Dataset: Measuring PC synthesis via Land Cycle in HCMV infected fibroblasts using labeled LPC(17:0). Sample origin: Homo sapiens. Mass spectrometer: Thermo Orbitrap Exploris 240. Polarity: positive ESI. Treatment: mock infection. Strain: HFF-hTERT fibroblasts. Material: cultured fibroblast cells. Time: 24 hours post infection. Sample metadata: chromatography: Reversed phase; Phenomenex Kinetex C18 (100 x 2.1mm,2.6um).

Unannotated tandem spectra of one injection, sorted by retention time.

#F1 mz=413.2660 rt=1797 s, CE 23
(94.970, 159)
(180.028, 167)
(368.069, 142)
(413.266, 999)

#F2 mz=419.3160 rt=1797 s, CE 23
(53.950, 894)
(91.930, 878)
(200.214, 824)
(297.036, 999)

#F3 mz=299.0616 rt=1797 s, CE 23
(51.934, 460)
(64.038, 476)
(106.997, 505)
(110.015, 500)
(119.848, 470)
(180.922, 498)
(202.066, 999)
(221.149, 443)
(225.127, 529)
(234.071, 534)
(299.062, 844)

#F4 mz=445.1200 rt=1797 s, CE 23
(84.950, 450)
(240.770, 563)
(359.029, 999)
(365.036, 505)
(391.678, 544)

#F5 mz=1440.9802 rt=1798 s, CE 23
(188.904, 790)
(200.103, 803)
(307.028, 709)
(417.454, 783)
(473.508, 757)
(546.083, 749)
(572.207, 749)
(691.269, 764)
(1229.440, 999)
(1266.076, 872)

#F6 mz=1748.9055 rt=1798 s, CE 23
(208.497, 861)
(226.982, 876)
(236.790, 999)
(335.315, 923)
(393.299, 950)
(995.742, 903)

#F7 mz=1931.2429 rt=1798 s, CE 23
(202.089, 999)
(228.930, 551)
(232.946, 532)
(243.670, 545)
(272.015, 659)
(806.671, 684)
(979.031, 620)
(1036.710, 652)
(1293.868, 636)

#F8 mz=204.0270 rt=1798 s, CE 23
(51.924, 99)
(52.962, 111)
(132.175, 105)
(204.027, 999)

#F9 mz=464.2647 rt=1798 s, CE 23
(139.942, 819)
(162.133, 874)
(164.204, 828)
(221.893, 789)
(283.780, 999)
(303.719, 733)
(354.884, 807)
(359.709, 824)
(397.852, 859)

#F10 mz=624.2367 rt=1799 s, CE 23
(101.056, 516)
(131.867, 496)
(137.171, 511)
(202.089, 999)
(364.293, 541)
(395.127, 469)
(516.294, 457)

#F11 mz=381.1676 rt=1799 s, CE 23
(105.056, 64)
(139.847, 87)
(201.067, 73)
(202.089, 137)
(251.731, 74)
(277.062, 86)
(381.167, 999)

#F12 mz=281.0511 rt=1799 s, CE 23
(54.919, 540)
(57.039, 579)
(89.101, 609)
(159.055, 634)
(202.066, 999)
(281.050, 971)

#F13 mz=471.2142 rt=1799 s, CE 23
(52.459, 218)
(57.714, 244)
(58.406, 212)
(91.799, 203)
(260.843, 196)
(338.340, 216)
(471.216, 999)

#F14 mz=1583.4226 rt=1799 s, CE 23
(187.509, 607)
(202.089, 999)
(267.322, 619)
(456.428, 527)
(462.717, 542)
(550.467, 578)
(1257.835, 542)

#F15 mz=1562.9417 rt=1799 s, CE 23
(154.560, 999)

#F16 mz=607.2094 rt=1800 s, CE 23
(64.090, 480)
(71.924, 455)
(75.079, 486)
(86.946, 488)
(202.089, 999)
(240.850, 507)
(490.290, 459)
(600.778, 486)
